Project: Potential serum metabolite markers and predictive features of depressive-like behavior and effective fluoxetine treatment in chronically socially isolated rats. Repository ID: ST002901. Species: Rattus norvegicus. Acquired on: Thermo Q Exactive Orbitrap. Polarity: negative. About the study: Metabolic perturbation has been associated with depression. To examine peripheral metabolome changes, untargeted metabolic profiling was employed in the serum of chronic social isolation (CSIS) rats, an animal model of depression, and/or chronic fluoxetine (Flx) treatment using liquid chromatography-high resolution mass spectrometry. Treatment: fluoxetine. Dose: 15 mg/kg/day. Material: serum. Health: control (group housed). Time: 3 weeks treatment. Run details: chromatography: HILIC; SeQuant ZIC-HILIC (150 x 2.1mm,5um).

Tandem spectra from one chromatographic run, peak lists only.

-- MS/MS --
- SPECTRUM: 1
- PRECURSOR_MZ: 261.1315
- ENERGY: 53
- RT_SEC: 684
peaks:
(50.849) 759 / (80.596) 743 / (84.200) 727 / (91.196) 701 / (178.522) 999 /
(190.119) 768 / (234.447) 850 / (240.323) 811

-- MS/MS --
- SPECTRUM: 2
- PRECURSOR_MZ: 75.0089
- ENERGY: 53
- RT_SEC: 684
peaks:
(55.578) 59 / (75.009) 999

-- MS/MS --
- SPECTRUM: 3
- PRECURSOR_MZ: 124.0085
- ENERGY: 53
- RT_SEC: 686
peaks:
(79.958) 999 / (124.009) 467

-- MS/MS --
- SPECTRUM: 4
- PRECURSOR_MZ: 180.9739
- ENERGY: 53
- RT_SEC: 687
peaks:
(56.697) 41 / (58.620) 39 / (84.018) 40 / (87.353) 41 / (91.974) 102 /
(112.987) 999

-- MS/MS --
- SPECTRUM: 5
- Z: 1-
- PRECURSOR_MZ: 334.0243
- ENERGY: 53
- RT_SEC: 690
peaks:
(54.995) 268 / (88.041) 999 / (91.976) 580 / (124.133) 348 / (198.050) 321

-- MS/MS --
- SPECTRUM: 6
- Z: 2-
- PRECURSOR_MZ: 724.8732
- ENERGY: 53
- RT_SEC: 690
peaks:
(112.987) 999 / (180.974) 60 / (248.960) 41 / (316.947) 72 / (384.935) 59 /
(452.923) 293 / (520.910) 158 / (588.898) 361 / (656.886) 82 / (724.874) 33

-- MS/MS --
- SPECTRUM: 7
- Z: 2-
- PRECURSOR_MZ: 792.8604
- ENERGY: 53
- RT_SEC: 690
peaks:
(112.987) 999 / (180.974) 89 / (248.960) 89 / (316.947) 85 / (384.935) 113 /
(452.922) 115 / (520.910) 496 / (588.898) 299 / (656.886) 530 / (724.874) 152 /
(792.860) 102 / (860.850) 39 / (928.836) 40 / (996.823) 52

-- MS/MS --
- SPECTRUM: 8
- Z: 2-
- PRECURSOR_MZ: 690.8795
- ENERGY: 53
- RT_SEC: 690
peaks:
(112.987) 999 / (180.974) 102 / (248.962) 152 / (316.948) 106 / (384.936) 85 /
(452.921) 103 / (520.913) 117 / (588.896) 138 / (656.884) 101 / (724.867) 121 /
(792.860) 97 / (860.850) 104 / (928.833) 89 / (1009.482) 40

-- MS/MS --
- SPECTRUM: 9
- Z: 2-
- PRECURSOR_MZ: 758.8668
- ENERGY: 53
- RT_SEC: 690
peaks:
(112.987) 999 / (180.974) 121 / (248.960) 126 / (316.949) 105 / (384.937) 88 /
(520.911) 103 / (588.898) 111 / (656.885) 100 / (724.875) 102 / (792.862) 125 /
(860.851) 117 / (928.844) 92 / (996.827) 88 / (1064.807) 90

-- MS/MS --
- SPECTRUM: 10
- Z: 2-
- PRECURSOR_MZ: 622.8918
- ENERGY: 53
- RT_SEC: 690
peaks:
(88.505) 604 / (101.423) 636 / (110.265) 708 / (112.988) 645 / (149.104) 657 /
(166.898) 647 / (247.181) 667 / (250.685) 759 / (267.837) 790 / (378.170) 999 /
(398.641) 676 / (518.528) 831

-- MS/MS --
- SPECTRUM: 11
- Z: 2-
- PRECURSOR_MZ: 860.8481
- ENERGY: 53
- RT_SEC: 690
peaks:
(180.974) 332 / (248.961) 261 / (316.947) 141 / (384.934) 98 / (452.922) 237 /
(520.910) 244 / (588.899) 999 / (656.886) 462 / (724.875) 916 / (792.861) 353 /
(860.847) 212 / (996.831) 155 / (1132.796) 153 / (1200.781) 98

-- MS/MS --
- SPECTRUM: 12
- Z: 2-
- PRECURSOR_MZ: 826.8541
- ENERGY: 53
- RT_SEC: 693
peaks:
(180.974) 584 / (248.961) 999 / (316.947) 680 / (452.922) 665 / (520.910) 460 /
(588.901) 460 / (656.887) 485 / (792.859) 623 / (860.846) 714 / (928.837) 801 /
(996.822) 774 / (1064.815) 885 / (1132.793) 633 / (1200.804) 715

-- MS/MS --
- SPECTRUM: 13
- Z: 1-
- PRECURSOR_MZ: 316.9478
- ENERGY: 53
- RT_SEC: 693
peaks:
(67.985) 195 / (91.976) 369 / (112.987) 999 / (113.990) 568 / (255.192) 215 /
(273.763) 301

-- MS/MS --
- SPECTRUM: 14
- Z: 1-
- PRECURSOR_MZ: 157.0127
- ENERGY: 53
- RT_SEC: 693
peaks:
(89.025) 999 / (91.977) 67 / (147.154) 24 / (151.000) 24

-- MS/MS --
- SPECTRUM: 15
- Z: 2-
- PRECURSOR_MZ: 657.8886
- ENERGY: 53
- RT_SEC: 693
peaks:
(112.987) 999 / (113.990) 235 / (124.324) 41 / (180.975) 35 / (371.808) 38 /
(384.936) 84 / (385.938) 143 / (429.901) 39 / (452.927) 61 / (453.926) 147 /
(478.761) 37 / (520.910) 56 / (521.913) 287 / (589.900) 104

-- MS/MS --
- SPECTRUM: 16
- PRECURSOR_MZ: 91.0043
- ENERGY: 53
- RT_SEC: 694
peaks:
(54.080) 841 / (58.165) 957 / (61.239) 938 / (73.523) 999

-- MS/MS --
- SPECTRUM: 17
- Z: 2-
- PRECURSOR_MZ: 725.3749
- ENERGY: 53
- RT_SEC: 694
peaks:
(112.987) 999 / (180.974) 51 / (248.961) 63 / (316.948) 73 / (384.934) 75 /
(452.923) 262 / (520.911) 149 / (588.899) 344 / (656.885) 66 / (792.861) 24 /
(860.845) 21

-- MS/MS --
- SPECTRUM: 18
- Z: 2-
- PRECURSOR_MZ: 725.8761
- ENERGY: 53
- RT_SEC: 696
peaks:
(112.987) 999 / (113.990) 185 / (379.211) 40 / (452.921) 104 / (453.924) 188 /
(520.912) 74 / (521.913) 158 / (588.901) 162 / (589.903) 424 / (656.887) 55 /
(657.880) 83 / (1162.685) 41 / (1370.195) 41 / (1428.209) 45

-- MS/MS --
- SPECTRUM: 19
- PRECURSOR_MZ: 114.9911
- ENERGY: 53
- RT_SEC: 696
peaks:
(57.225) 326 / (60.419) 323 / (67.606) 392 / (81.324) 335 / (85.478) 362 /
(91.971) 679 / (91.977) 999 / (98.608) 400 / (106.774) 370 / (113.249) 371 /
(114.990) 405

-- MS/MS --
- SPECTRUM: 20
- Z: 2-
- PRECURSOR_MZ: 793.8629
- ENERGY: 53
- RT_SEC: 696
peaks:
(112.987) 999 / (113.990) 120 / (180.974) 180 / (248.961) 141 / (316.947) 96 /
(384.934) 129 / (453.927) 81 / (520.908) 141 / (521.913) 235 / (588.896) 88 /
(589.905) 296 / (657.890) 307 / (725.877) 101 / (1065.822) 82

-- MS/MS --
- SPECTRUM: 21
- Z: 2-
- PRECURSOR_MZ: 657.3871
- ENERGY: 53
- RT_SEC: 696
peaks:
(91.975) 22 / (112.987) 999 / (180.974) 40 / (248.961) 48 / (316.947) 60 /
(384.935) 278 / (452.924) 156 / (520.910) 385 / (588.898) 100

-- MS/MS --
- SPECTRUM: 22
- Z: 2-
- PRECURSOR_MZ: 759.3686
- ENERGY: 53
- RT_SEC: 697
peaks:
(112.987) 999 / (180.974) 118 / (248.961) 127 / (316.946) 97 / (384.934) 93 /
(452.922) 66 / (520.910) 80 / (588.898) 86 / (656.890) 100 / (724.873) 65 /
(792.860) 118 / (860.848) 97 / (928.846) 89 / (996.821) 92

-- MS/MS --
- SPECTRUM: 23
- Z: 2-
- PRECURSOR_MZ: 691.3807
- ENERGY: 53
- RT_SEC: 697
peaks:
(112.987) 999 / (180.974) 66 / (248.962) 101 / (290.452) 59 / (316.947) 164 /
(384.936) 135 / (452.923) 139 / (520.909) 138 / (588.899) 142 / (656.885) 187 /
(724.868) 74 / (792.865) 80 / (860.848) 103 / (1085.180) 61

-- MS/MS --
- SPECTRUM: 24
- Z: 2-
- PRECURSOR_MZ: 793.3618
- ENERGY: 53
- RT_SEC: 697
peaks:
(112.987) 999 / (180.974) 95 / (248.960) 113 / (316.947) 76 / (384.935) 126 /
(452.923) 126 / (520.911) 461 / (588.898) 295 / (656.886) 470 / (724.872) 137 /
(860.854) 50 / (928.837) 43 / (996.825) 69 / (1064.814) 57

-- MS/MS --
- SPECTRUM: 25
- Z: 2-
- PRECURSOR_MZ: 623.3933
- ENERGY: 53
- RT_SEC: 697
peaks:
(91.679) 322 / (91.977) 999 / (116.706) 415 / (122.992) 351 / (212.492) 308 /
(330.461) 344 / (614.287) 399

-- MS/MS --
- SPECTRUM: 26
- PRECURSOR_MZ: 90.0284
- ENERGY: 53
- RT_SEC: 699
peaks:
(52.650) 44 / (67.190) 49 / (78.659) 52 / (90.028) 999

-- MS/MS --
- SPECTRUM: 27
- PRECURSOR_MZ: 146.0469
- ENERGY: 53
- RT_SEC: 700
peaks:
(51.093) 28 / (63.646) 31 / (63.728) 25 / (85.430) 31 / (90.654) 32 /
(102.057) 999 / (102.242) 36 / (115.570) 33 / (128.037) 521 / (146.047) 357

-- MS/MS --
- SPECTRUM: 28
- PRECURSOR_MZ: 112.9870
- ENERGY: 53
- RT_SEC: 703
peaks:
(52.880) 185 / (84.991) 999

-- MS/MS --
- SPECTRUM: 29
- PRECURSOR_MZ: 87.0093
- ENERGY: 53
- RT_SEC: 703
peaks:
(53.991) 218 / (87.009) 999

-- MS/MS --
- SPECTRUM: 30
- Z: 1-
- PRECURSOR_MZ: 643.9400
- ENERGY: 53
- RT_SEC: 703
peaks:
(91.971) 44 / (91.977) 72 / (98.026) 41 / (100.041) 720 / (112.987) 36 /
(140.035) 46 / (168.029) 999 / (236.016) 517 / (359.927) 30 / (371.989) 67 /
(380.403) 32 / (439.976) 72 / (507.964) 222 / (575.953) 54

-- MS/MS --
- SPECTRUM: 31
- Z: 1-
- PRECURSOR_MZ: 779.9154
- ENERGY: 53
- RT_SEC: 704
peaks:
(56.964) 42 / (91.976) 173 / (98.025) 70 / (100.041) 939 / (112.987) 99 /
(140.034) 58 / (168.029) 999 / (236.016) 771 / (507.964) 111 / (575.954) 61 /
(643.941) 118

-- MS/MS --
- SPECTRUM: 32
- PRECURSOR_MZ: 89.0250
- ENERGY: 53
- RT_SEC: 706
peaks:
(71.014) 31 / (87.010) 23 / (89.025) 999

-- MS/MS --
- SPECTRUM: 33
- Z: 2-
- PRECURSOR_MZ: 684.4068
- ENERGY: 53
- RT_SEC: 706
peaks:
(144.148) 868 / (149.057) 952 / (168.128) 786 / (175.716) 827 / (218.434) 771 /
(221.807) 868 / (332.094) 828 / (509.305) 817 / (859.394) 999

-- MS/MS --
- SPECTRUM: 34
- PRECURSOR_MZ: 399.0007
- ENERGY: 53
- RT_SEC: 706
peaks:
(91.972) 447 / (91.978) 433 / (112.987) 999 / (121.925) 243 / (127.053) 774 /
(142.874) 228 / (261.929) 244 / (308.780) 214

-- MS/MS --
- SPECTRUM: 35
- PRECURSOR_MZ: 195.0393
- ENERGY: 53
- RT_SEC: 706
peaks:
(51.323) 53 / (51.640) 51 / (53.189) 60 / (72.289) 62 / (88.857) 65 /
(91.974) 169 / (97.174) 61 / (127.053) 999 / (178.477) 72

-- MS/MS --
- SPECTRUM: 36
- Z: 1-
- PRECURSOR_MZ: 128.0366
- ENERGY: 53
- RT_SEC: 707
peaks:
(54.897) 231 / (63.997) 189 / (68.014) 192 / (91.974) 622 / (91.979) 267 /
(128.036) 999

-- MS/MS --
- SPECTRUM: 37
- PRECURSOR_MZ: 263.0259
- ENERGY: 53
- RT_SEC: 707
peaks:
(90.871) 300 / (98.000) 276 / (122.882) 295 / (127.053) 999 / (165.028) 311 /
(184.066) 355 / (201.828) 368

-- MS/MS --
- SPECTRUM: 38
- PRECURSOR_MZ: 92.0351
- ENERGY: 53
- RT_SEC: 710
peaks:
(51.922) 94 / (58.887) 104 / (72.702) 130 / (76.558) 115 / (92.035) 999

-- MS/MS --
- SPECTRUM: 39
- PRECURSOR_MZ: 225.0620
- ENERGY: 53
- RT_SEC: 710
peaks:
(89.025) 999 / (91.974) 581 / (142.946) 616 / (188.210) 536

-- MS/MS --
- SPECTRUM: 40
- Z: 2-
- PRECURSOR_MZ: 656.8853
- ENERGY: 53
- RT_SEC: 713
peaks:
(91.975) 31 / (112.987) 999 / (180.974) 45 / (248.960) 56 / (316.947) 57 /
(384.935) 274 / (452.923) 172 / (520.910) 480 / (588.899) 125 / (656.885) 30

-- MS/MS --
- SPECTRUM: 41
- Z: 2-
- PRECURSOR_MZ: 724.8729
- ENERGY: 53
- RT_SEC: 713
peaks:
(112.987) 999 / (180.974) 62 / (248.961) 40 / (316.946) 66 / (384.937) 51 /
(452.923) 281 / (520.910) 168 / (588.899) 446 / (656.886) 97 / (724.874) 37

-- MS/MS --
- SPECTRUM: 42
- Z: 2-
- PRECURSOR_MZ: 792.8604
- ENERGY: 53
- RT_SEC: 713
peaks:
(112.987) 999 / (180.974) 100 / (248.961) 70 / (316.949) 51 / (384.935) 126 /
(452.924) 95 / (520.837) 40 / (520.911) 530 / (588.899) 379 / (656.886) 558 /
(724.875) 143 / (792.859) 114 / (996.814) 39 / (1584.528) 33

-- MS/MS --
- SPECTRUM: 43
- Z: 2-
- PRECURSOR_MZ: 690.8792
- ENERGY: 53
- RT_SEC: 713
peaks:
(95.522) 129 / (110.006) 152 / (112.987) 999 / (123.246) 169 / (145.218) 151 /
(165.373) 158 / (250.325) 165 / (543.259) 169 / (545.163) 181 / (865.234) 175 /
(1356.110) 185

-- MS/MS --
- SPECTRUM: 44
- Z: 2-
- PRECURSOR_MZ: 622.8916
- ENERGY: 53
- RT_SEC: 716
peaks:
(90.489) 883 / (91.976) 999 / (123.720) 807 / (210.878) 793 / (219.072) 723 /
(244.279) 808 / (245.427) 773 / (291.590) 948 / (303.706) 795 / (329.409) 923 /
(333.520) 966 / (375.111) 813 / (481.915) 919

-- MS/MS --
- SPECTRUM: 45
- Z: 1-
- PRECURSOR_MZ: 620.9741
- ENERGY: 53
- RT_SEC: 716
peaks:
(58.030) 126 / (91.972) 219 / (91.977) 248 / (112.987) 999 / (127.053) 241 /
(145.063) 938 / (167.045) 390 / (235.032) 254 / (316.945) 138 / (384.936) 221 /
(438.994) 153 / (484.999) 227 / (529.438) 116 / (574.968) 401

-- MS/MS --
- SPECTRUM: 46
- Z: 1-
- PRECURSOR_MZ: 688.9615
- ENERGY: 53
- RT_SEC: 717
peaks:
(104.862) 127 / (112.987) 999 / (127.052) 142 / (145.063) 663 / (167.045) 230 /
(190.230) 150 / (226.274) 159 / (235.032) 428 / (246.872) 141 / (341.929) 136 /
(506.983) 231 / (552.996) 155 / (558.123) 155 / (642.953) 172

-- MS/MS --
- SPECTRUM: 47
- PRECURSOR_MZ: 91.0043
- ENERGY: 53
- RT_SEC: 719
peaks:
(59.875) 999 / (61.863) 819 / (62.374) 919 / (88.169) 903

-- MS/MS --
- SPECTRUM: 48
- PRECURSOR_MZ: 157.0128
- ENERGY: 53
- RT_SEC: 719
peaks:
(75.003) 36 / (86.015) 41 / (89.025) 999 / (91.973) 47

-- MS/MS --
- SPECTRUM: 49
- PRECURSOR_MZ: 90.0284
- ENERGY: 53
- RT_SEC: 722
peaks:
(51.056) 49 / (51.201) 43 / (61.116) 44 / (90.029) 999

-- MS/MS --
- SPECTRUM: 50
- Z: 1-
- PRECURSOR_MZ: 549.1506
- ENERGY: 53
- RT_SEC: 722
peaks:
(91.976) 139 / (127.053) 377 / (145.063) 999 / (160.120) 124 / (170.927) 114 /
(290.792) 123 / (313.113) 468 / (317.826) 146 / (345.039) 129 / (442.051) 136

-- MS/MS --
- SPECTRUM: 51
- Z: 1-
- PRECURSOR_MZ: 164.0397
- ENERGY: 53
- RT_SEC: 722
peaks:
(60.975) 316 / (63.962) 999 / (68.002) 166 / (72.009) 339 / (76.971) 480 /
(79.958) 550 / (91.976) 200 / (100.041) 343 / (164.040) 485

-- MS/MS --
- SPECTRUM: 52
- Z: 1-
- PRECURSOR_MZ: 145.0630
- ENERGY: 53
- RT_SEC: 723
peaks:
(61.044) 271 / (70.025) 276 / (91.975) 999 / (105.113) 442 / (117.068) 304 /
(129.059) 612 / (130.041) 497

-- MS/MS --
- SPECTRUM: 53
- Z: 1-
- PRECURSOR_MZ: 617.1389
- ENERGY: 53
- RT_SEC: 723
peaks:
(91.973) 493 / (119.837) 408 / (145.063) 999 / (190.232) 440 / (390.094) 432

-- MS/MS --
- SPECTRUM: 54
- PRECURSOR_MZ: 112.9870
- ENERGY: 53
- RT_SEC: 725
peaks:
(54.770) 363 / (55.980) 352 / (68.996) 875 / (69.193) 366 / (73.245) 364 /
(77.339) 468 / (84.991) 999

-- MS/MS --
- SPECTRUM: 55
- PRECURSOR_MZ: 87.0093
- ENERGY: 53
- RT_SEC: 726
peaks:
(53.548) 187 / (58.193) 176 / (66.069) 220 / (69.097) 175 / (87.009) 999

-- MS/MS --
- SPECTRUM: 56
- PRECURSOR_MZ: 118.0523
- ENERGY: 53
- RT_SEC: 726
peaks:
(55.000) 100 / (72.009) 339 / (74.025) 999 / (118.053) 255

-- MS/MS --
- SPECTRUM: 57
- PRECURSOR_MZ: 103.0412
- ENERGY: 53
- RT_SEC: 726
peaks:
(53.897) 284 / (57.034) 540 / (59.014) 999 / (73.030) 648 / (103.041) 796

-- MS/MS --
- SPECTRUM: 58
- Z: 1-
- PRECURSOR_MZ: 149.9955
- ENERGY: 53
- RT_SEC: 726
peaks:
(84.355) 393 / (142.837) 462 / (149.995) 999

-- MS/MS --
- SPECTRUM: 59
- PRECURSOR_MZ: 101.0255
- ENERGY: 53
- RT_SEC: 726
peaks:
(50.903) 362 / (59.014) 674 / (71.014) 702 / (73.030) 999

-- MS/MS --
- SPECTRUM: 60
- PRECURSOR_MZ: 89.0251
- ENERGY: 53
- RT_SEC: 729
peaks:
(71.014) 29 / (87.009) 25 / (89.025) 999

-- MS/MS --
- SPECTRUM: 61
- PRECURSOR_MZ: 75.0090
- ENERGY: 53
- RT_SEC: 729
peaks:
(50.016) 82 / (72.165) 87 / (75.009) 999

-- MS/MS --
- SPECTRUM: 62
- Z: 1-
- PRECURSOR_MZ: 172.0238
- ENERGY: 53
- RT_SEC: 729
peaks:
(72.009) 271 / (74.025) 471 / (104.037) 999

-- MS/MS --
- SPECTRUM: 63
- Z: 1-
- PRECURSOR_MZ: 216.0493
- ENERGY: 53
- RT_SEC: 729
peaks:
(61.988) 290 / (72.009) 332 / (74.025) 558 / (89.025) 926 / (104.036) 999 /
(216.049) 165

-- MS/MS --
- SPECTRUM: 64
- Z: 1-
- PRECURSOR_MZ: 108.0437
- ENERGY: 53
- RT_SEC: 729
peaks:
(50.019) 44 / (75.013) 505 / (77.029) 999 / (108.044) 535

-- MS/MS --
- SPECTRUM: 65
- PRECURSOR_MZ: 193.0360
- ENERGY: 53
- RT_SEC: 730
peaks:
(54.943) 378 / (55.942) 388 / (59.014) 840 / (71.014) 601 / (72.993) 999 /
(85.030) 463 / (113.025) 638

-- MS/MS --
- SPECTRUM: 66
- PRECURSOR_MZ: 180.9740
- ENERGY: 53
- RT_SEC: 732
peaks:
(78.332) 716 / (84.785) 807 / (92.637) 784 / (94.695) 747 / (128.013) 749 /
(133.870) 888 / (141.577) 813 / (145.433) 999

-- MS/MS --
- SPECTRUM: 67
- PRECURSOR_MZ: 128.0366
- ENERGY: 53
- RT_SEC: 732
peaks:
(51.659) 212 / (57.078) 225 / (58.823) 226 / (62.153) 227 / (74.597) 234 /
(124.686) 281 / (128.037) 999

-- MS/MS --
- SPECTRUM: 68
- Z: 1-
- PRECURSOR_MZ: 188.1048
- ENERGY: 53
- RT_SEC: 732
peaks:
(127.089) 28 / (145.099) 999 / (179.017) 31 / (188.105) 50

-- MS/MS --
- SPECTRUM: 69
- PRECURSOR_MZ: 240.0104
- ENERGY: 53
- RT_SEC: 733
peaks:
(74.025) 999 / (104.037) 699 / (156.151) 639 / (159.953) 698

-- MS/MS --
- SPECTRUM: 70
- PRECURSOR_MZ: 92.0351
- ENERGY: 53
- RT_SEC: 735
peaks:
(51.437) 67 / (70.084) 97 / (92.035) 999

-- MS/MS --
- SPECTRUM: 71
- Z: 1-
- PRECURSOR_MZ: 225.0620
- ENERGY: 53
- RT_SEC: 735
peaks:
(69.012) 819 / (97.115) 965 / (104.968) 915 / (191.785) 999 / (216.926) 900

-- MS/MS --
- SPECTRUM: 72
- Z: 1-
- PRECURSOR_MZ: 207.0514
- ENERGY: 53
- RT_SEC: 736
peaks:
(61.262) 808 / (63.823) 866 / (64.238) 853 / (111.551) 932 / (114.549) 999 /
(167.760) 909

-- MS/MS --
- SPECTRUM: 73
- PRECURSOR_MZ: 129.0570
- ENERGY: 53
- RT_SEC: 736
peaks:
(50.788) 666 / (51.706) 800 / (53.240) 635 / (56.563) 723 / (85.753) 999 /
(105.578) 895 / (117.298) 865

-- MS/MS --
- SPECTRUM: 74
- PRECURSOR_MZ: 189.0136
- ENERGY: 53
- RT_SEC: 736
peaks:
(54.461) 37 / (61.988) 999 / (67.941) 51 / (71.537) 48 / (72.823) 47 /
(95.462) 46 / (113.472) 45 / (139.349) 47

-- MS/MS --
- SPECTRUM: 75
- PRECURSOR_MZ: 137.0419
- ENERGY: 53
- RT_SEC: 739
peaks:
(53.974) 39 / (69.996) 45 / (74.024) 184 / (92.048) 999 / (93.036) 163 /
(108.960) 53 / (119.018) 223 / (119.031) 81 / (137.042) 450

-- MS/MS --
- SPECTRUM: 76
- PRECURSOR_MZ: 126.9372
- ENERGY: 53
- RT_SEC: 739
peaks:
(78.276) 844 / (86.500) 935 / (114.107) 999

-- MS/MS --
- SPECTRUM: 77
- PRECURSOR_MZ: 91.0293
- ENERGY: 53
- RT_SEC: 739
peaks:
(54.503) 203 / (70.715) 215 / (73.097) 225 / (80.659) 221 / (91.029) 999

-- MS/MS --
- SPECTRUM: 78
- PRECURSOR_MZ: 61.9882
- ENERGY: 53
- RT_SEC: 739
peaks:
(61.988) 999

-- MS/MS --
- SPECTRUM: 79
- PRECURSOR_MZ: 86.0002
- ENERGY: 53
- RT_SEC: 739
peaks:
(56.363) 167 / (59.038) 164 / (68.013) 179 / (86.000) 999

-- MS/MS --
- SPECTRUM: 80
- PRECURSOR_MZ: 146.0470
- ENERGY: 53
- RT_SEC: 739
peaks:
(102.057) 999 / (128.037) 444 / (138.185) 316 / (146.047) 489

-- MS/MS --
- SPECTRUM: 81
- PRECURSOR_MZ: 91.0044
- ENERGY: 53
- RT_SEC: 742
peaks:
(61.496) 899 / (61.761) 829 / (63.384) 806 / (71.178) 995 / (77.113) 999

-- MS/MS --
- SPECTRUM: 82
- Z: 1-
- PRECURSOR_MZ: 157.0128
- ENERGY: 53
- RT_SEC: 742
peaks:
(54.263) 72 / (55.288) 83 / (63.459) 70 / (89.025) 999

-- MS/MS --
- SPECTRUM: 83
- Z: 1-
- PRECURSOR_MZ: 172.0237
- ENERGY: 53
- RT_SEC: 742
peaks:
(59.950) 46 / (61.988) 999

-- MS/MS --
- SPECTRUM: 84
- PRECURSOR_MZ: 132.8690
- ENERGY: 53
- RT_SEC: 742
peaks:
(62.967) 196 / (64.938) 187 / (87.019) 216 / (91.976) 238 / (119.861) 229 /
(132.869) 999

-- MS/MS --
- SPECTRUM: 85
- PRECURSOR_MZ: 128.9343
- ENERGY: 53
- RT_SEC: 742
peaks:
(76.861) 900 / (93.050) 999 / (94.434) 866 / (108.325) 837 / (109.911) 867 /
(120.335) 909

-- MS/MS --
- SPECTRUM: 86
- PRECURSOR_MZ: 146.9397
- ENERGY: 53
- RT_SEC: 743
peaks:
(61.988) 999 / (65.255) 223 / (66.697) 213 / (87.293) 239 / (87.926) 499 /
(89.025) 346 / (96.493) 237 / (112.386) 295 / (117.220) 249 / (128.410) 247

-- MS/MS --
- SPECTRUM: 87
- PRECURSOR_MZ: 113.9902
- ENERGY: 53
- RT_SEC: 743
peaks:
(64.981) 802 / (68.093) 794 / (91.975) 934 / (98.064) 999

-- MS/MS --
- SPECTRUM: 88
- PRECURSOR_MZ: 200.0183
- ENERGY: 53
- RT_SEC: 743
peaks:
(60.422) 556 / (62.796) 592 / (65.273) 592 / (72.348) 864 / (82.556) 591 /
(91.975) 999 / (100.737) 717 / (192.763) 687

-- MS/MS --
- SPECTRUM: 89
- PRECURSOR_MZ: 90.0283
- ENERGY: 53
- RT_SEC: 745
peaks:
(57.254) 40 / (79.621) 43 / (90.028) 999

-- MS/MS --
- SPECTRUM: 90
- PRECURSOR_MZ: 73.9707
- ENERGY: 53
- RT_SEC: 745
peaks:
(57.743) 999

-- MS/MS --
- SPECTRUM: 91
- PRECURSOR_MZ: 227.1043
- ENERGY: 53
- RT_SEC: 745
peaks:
(93.936) 649 / (105.076) 686 / (113.895) 753 / (127.089) 935 / (155.084) 936 /
(227.105) 999
